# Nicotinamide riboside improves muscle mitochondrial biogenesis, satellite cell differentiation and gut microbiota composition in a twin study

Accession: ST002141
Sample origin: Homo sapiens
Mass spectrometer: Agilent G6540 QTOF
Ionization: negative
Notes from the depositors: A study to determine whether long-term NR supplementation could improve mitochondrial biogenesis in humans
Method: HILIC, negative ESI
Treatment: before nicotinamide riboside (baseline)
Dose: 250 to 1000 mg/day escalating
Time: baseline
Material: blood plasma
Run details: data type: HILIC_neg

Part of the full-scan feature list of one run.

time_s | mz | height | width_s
712 | 530.997 | 1.3e3 | 20
712 | 428.997 | 1.2e3 | 9
712 | 502.996 | 1.4e3 | 15
712 | 334.990 | 1.3e3 | 40
712 | 418.988 | 1.2e3 | 7
713 | 464.997 | 1.4e3 | 55
713 | 450.996 | 1.3e3 | 45
714 | 432.998 | 1.4e3 | 10
714 | 572.997 | 1.3e3 | 17
715 | 632.993 | 1.2e3 | 10
715 | 256.989 | 1.2e3 | 6
716 | 358.995 | 1.8e3 | 72
716 | 268.987 | 1.7e3 | 40
717 | 458.992 | 1.3e3 | 17
717 | 540.997 | 1.3e3 | 48
717 | 390.998 | 1.7e3 | 61
717 | 262.994 | 1.3e3 | 12
718 | 554.998 | 1.3e3 | 41
719 | 492.991 | 1.4e3 | 8
721 | 693.003 | 1.2e3 | 46
722 | 366.995 | 1.3e3 | 6
722 | 438.999 | 1.3e3 | 6
722 | 416.998 | 1.7e3 | 10
722 | 474.994 | 1.2e3 | 23
723 | 604.998 | 1.3e3 | 40
723 | 663.004 | 1.4e3 | 30
724 | 492.995 | 1.4e3 | 28
724 | 613.001 | 1.4e3 | 25
724 | 316.991 | 1.3e3 | 11
724 | 286.993 | 1.3e3 | 7
725 | 504.998 | 1.3e3 | 25
725 | 386.993 | 1.3e3 | 15
726 | 593.000 | 1.3e3 | 56
727 | 244.988 | 1.9e3 | 17
727 | 468.993 | 1.5e3 | 6
727 | 262.994 | 1.4e3 | 23
728 | 524.998 | 1.3e3 | 14
728 | 406.995 | 1.4e3 | 20
730 | 449.002 | 1.4e3 | 7
730 | 438.996 | 1.4e3 | 7
731 | 420.995 | 1.3e3 | 17
731 | 616.999 | 1.3e3 | 32
731 | 614.998 | 1.3e3 | 46
732 | 226.996 | 1.3e3 | 4
732 | 534.991 | 1.2e3 | 6
733 | 332.998 | 1.4e3 | 22
733 | 468.999 | 1.2e3 | 11
733 | 582.999 | 1.3e3 | 7
733 | 465.000 | 1.3e3 | 8
733 | 256.985 | 1.2e3 | 9
734 | 444.995 | 1.3e3 | 15
734 | 316.990 | 1.2e3 | 17
736 | 416.997 | 1.2e3 | 6
736 | 551.000 | 1.3e3 | 35
736 | 250.992 | 1.2e3 | 24
741 | 502.996 | 1.4e3 | 28
741 | 452.995 | 1.4e3 | 10
743 | 554.996 | 1.2e3 | 5
745 | 453.000 | 1.4e3 | 8
